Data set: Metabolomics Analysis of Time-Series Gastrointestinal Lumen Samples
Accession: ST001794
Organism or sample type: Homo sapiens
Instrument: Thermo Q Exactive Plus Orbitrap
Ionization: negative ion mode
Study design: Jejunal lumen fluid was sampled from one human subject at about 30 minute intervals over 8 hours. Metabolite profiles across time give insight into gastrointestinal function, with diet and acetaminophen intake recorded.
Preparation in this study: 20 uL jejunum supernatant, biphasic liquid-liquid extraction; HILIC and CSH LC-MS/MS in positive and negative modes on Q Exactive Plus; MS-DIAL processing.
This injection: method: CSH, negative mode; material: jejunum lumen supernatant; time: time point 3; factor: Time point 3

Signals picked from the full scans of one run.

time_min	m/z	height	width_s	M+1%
4.49	835.532	2.0e5	2	-
4.49	215.080	9.6e4	2	-
4.49	212.100	1.9e5	14	-
4.51	486.898	9.0e4	6	-
4.52	138.018	9.7e4	2	-
4.53	212.051	2.3e5	2	-
4.53	142.039	8.2e4	9	-
4.53	139.005	3.1e5	6	-
4.53	114.935	1.0e5	4	-
4.54	213.022	1.4e5	5	-
4.54	201.024	1.1e5	3	-
4.54	127.000	8.6e5	9	-
4.54	137.026	1.5e5	10	-
4.54	146.023	1.1e5	4	-
4.54	269.248	9.4e4	4	-
4.55	220.019	1.6e5	9	-
4.55	215.081	1.0e5	1	-
4.55	885.548	1.5e5	3	-
4.55	212.047	1.3e5	4	-
4.55	336.963	1.2e5	2	-
4.55	450.313	7.8e4	7	-
4.56	507.374	1.6e5	3	-
4.56	269.088	1.0e5	3	-
4.57	211.225	2.4e5	4	-
4.57	391.357	1.2e5	2	-
4.57	213.020	1.6e5	24	-
4.59	213.088	1.7e5	8	-
4.59	268.900	1.1e5	3	-
4.59	218.005	9.4e4	16	-
4.59	344.134	8.8e4	6	-
4.60	292.945	1.2e5	3	-
4.61	212.051	2.2e5	7	-
4.61	141.012	1.1e5	8	-
4.62	211.225	2.4e5	2	-
4.62	861.547	1.7e5	4	32
4.63	116.927	1.3e5	2	-
4.63	215.081	1.2e5	2	-
4.63	284.989	1.0e5	5	-
4.64	213.088	1.8e5	8	-
4.64	290.903	1.0e5	5	-
4.64	118.968	9.3e4	12	-
4.64	246.980	9.4e4	2	-
4.66	393.293	1.6e5	6	-
4.66	242.984	1.1e5	3	-
4.67	353.341	1.0e5	4	-
4.67	276.942	1.3e5	3	-
4.67	211.066	1.0e5	15	-
4.68	775.595	1.1e5	5	-
4.68	507.373	1.4e5	6	-
4.68	137.026	1.2e5	3	-
4.69	209.003	1.4e5	5	-
4.69	215.081	9.4e4	5	-
4.69	496.889	9.3e4	2	-
4.70	218.005	7.7e4	28	-
4.71	139.005	3.6e5	8	-
4.71	492.361	1.9e5	2	-
4.71	171.101	1.8e5	1	-
4.72	213.016	9.8e4	9	-
4.73	212.926	2.8e5	12	-
4.73	211.226	2.3e5	4	-
4.73	212.040	1.0e5	3	-
4.73	400.870	9.4e4	2	-
4.73	846.631	1.2e5	3	38
4.74	156.979	9.7e4	7	-
4.75	142.019	3.1e5	4	-
4.77	213.089	1.9e5	5	-
4.77	330.999	1.0e5	3	-
4.77	486.898	1.0e5	3	-
4.77	201.684	9.2e4	4	-
4.77	353.341	7.0e5	3	28
4.77	135.034	2.6e5	8	-
4.78	215.081	8.9e4	3	-
4.79	212.127	7.5e5	3	-
4.79	482.331	2.9e5	6	-
4.79	212.096	2.6e5	9	-
4.79	747.564	1.7e5	3	37
4.79	439.282	1.7e5	6	-
4.79	394.261	1.6e5	5	-
4.79	447.217	1.5e5	6	-
4.79	403.305	1.0e5	11	-
4.80	227.201	1.2e5	6	-
4.80	843.583	1.1e5	3	-
4.80	215.067	9.2e4	6	-
4.80	446.222	9.2e4	4	-
4.81	648.368	1.1e5	3	-
4.82	445.220	2.7e5	23	-
4.83	483.326	2.8e5	7	37
4.83	508.347	1.7e5	2	-
4.83	291.006	1.8e5	18	-
4.84	212.052	2.4e5	18	-
4.84	215.081	8.5e4	3	-
4.85	236.970	1.0e5	5	-
4.85	212.048	2.0e5	4	-
4.86	212.089	8.3e5	79	-
4.86	450.313	2.6e5	4	-
4.86	212.100	2.1e5	3	-
4.86	493.361	1.8e5	5	-
4.86	171.101	1.2e5	7	-
4.86	302.087	1.1e5	3	-
4.86	159.101	1.1e5	2	-
4.86	477.342	1.0e5	4	-
4.86	533.420	1.9e5	3	-
4.86	593.441	1.4e5	2	-
4.86	118.028	1.4e5	4	-
4.86	336.963	1.2e5	5	-
4.87	244.064	5.4e5	8	-
4.87	297.996	1.8e5	15	-
4.87	577.413	1.8e5	6	-
4.87	256.082	1.7e5	6	-
4.87	383.173	1.5e5	2	-
4.87	341.268	1.3e5	2	-
4.87	358.945	1.3e5	2	-
4.87	426.932	1.2e5	11	-
4.87	236.104	1.1e5	4	-
4.88	433.334	6.6e5	7	39
4.88	139.005	6.2e5	8	-
4.88	445.220	5.6e5	5	25
4.88	750.528	4.7e5	3	35
4.88	166.031	4.2e5	7	-
4.88	672.413	2.5e5	5	54
4.88	226.089	1.8e5	5	-
4.88	405.266	1.8e5	3	-
4.88	287.993	1.6e5	3	-
4.88	284.267	1.5e5	8	-
4.88	186.038	1.2e5	4	-
4.88	286.110	1.1e5	5	-
4.88	265.147	1.1e5	4	-
4.88	416.282	1.1e5	4	-
4.88	215.081	8.9e4	4	-
4.88	325.183	4.0e5	4	-
4.88	469.264	3.8e5	4	39
4.88	155.945	3.2e5	4	-
4.88	233.923	2.8e5	4	-
4.88	202.986	2.8e5	6	-
4.88	409.243	2.5e5	4	-
4.88	213.134	1.8e5	11	-
4.88	407.282	1.7e5	2	-
4.88	404.896	1.5e5	5	-
4.88	405.302	1.5e5	2	-
4.88	126.343	1.2e5	6	-
4.88	262.926	1.1e5	4	-
4.89	218.962	5.6e5	3	-
4.89	173.956	4.7e5	4	-
4.89	298.129	4.5e5	6	-
4.89	311.168	4.4e5	4	-
4.89	455.249	3.3e5	4	39
4.89	135.034	3.0e5	6	-
4.89	262.020	3.0e5	4	-
4.89	254.960	3.0e5	7	-
4.89	156.942	2.9e5	4	-
4.89	316.103	2.9e5	6	-
4.89	240.944	2.3e5	3	-
4.89	297.152	2.2e5	5	-
4.89	137.026	2.1e5	7	-
4.89	393.295	1.7e5	6	-
4.89	612.392	1.5e5	5	-
4.89	471.383	1.5e5	4	-
4.89	358.994	1.5e5	4	-
4.89	186.112	1.5e5	4	-
4.89	373.313	1.2e5	3	-
4.89	344.978	1.2e5	4	-
4.89	421.298	1.2e5	2	-
4.89	330.914	1.1e5	4	-
4.89	284.989	1.1e5	3	-
4.89	412.917	1.1e5	5	-
4.89	226.053	1.1e5	8	-
4.89	434.860	7.1e4	5	-
4.90	184.042	7.1e5	7	-
4.90	230.048	4.7e5	6	-
4.90	393.282	3.5e5	5	34
4.90	143.106	3.2e5	10	-
4.90	344.929	1.5e5	5	-
4.90	374.893	1.4e5	2	-
4.90	382.914	1.2e5	6	-
4.90	221.153	7.6e4	5	-
4.90	352.212	7.4e4	5	-
4.91	445.352	2.5e5	6	29
4.91	370.867	1.8e5	6	-
4.91	533.405	1.5e5	4	-
4.91	274.180	1.4e5	5	-
4.91	681.506	1.2e5	4	-
4.91	276.942	1.1e5	5	-
4.91	489.375	7.1e4	3	-
4.91	314.927	3.5e5	5	-
4.91	292.890	3.0e5	5	-
4.91	447.217	2.5e5	5	-
4.91	269.087	2.4e5	5	-
4.91	300.911	2.1e5	4	-
4.91	171.138	1.8e5	14	-
4.91	336.909	1.6e5	3	-
4.91	486.898	1.5e5	5	-
4.91	371.235	1.4e5	5	-
4.91	116.927	1.4e5	3	-
4.91	157.085	1.3e5	2	-
4.92	213.132	1.6e5	5	-
4.93	419.318	3.4e5	8	-
4.93	211.226	3.2e5	5	-
4.93	394.261	2.9e5	5	-
4.93	279.232	2.0e5	10	-
4.93	294.178	2.0e5	6	-
